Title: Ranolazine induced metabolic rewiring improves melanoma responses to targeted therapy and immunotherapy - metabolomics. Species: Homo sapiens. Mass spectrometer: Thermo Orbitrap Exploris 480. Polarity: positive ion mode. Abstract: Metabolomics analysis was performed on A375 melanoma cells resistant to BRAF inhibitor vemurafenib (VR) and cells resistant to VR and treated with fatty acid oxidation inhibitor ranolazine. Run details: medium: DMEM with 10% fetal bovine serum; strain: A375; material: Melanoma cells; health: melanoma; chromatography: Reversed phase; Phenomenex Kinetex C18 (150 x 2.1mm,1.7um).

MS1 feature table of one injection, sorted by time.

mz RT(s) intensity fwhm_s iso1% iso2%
322.295 154 1.6e5 2 17 -
327.251 154 1.6e5 2 20 -
305.269 154 1.1e5 1 - -
463.131 154 6.4e4 1 - -
480.157 154 4.4e4 1 - -
381.131 154 1.9e5 2 21 -
211.206 154 1.7e5 2 - -
350.726 154 1.7e5 2 43 -
571.887 154 8.9e4 2 - -
219.119 154 7.3e4 2 38 -
710.002 154 6.4e4 2 - -
393.298 154 4.3e4 3 - -
397.105 154 4.0e4 1 - -
330.213 154 5.7e5 2 40 -
685.436 154 3.5e5 2 42 13
240.630 154 3.4e5 2 25 -
140.068 154 1.4e5 2 - -
241.630 154 9.1e4 2 - -
507.272 154 6.2e4 2 - -
199.603 154 4.9e4 2 - -
329.215 154 4.4e4 1 - -
188.000 154 5.0e5 2 6 -
303.253 154 2.7e5 2 20 -
285.242 154 2.0e5 2 - -
558.879 154 1.7e5 2 63 -
221.116 154 1.3e5 2 - -
107.061 155 1.2e5 2 - -
572.388 155 5.0e4 2 - -
779.541 155 4.4e4 9 - -
399.214 155 4.1e4 2 - -
723.514 155 3.8e4 4 - -
97.076 156 8.0e5 1 - -
111.092 156 7.4e5 1 6 -
153.113 156 5.5e5 2 - -
163.098 156 4.9e5 2 - -
95.061 156 3.8e5 1 - -
122.071 156 3.8e5 1 - -
113.107 156 3.5e5 2 - -
136.087 156 3.4e5 1 - -
167.129 156 2.9e5 2 - -
98.071 156 2.9e5 1 - -
138.103 156 2.7e5 1 - -
155.129 156 2.6e5 2 - -
165.114 156 2.6e5 1 - -
151.098 156 2.5e5 1 - -
140.118 156 2.2e5 2 - -
70.065 156 2.1e5 1 - -
161.082 156 2.1e5 1 - -
166.097 156 1.9e5 2 - -
169.145 156 1.8e5 3 - -
114.074 156 1.7e5 2 - -
152.118 156 1.7e5 2 - -
101.108 156 1.7e5 2 - -
109.076 156 1.7e5 1 - -
100.063 156 1.5e5 2 - -
179.129 156 1.3e5 4 - -
194.140 156 1.3e5 6 - -
202.109 156 1.3e5 2 - -
90.008 156 1.2e5 1 - -
181.145 156 1.2e5 3 - -
135.079 156 1.1e5 2 - -
175.098 156 1.1e5 2 - -
423.308 156 1.1e5 3 - -
120.056 156 1.0e5 2 - -
228.232 156 9.2e4 2 - -
206.140 156 8.3e4 4 - -
196.156 156 8.2e4 8 - -
134.071 156 7.2e4 1 - -
139.123 156 7.2e4 2 - -
156.150 156 6.5e4 2 - -
124.051 156 5.5e4 5 - -
164.118 156 5.3e4 15 - -
197.103 156 5.2e4 8 - -
165.077 156 4.9e4 6 - -
181.108 156 4.3e4 5 - -
84.056 156 4.3e4 5 - -
788.520 156 4.3e4 19 - -
193.145 156 4.3e4 7 - -
195.160 156 4.1e4 5 - -
176.093 156 4.1e4 5 - -
282.279 156 6.7e5 1 - -
102.128 156 1.9e5 23 - -
171.160 156 4.9e4 10 - -
644.495 156 4.7e4 3 - -
112.519 156 4.6e4 6 - -
248.148 156 4.1e4 4 - -
178.134 156 4.0e4 3 - -
411.740 156 3.9e4 7 - -
378.321 156 3.4e5 2 24 -
600.468 157 1.3e5 3 40 -
561.398 157 8.7e4 2 - -
154.990 157 7.9e5 14 - -
184.986 157 4.3e5 29 8 41
556.442 157 3.4e5 2 37 -
332.331 157 2.9e5 12 26 -
407.756 157 2.7e5 11 12 -
90.008 157 1.4e5 4 - -
692.523 157 4.3e4 10 - -
410.732 157 4.2e4 2 - -
165.991 157 3.7e4 4 - -
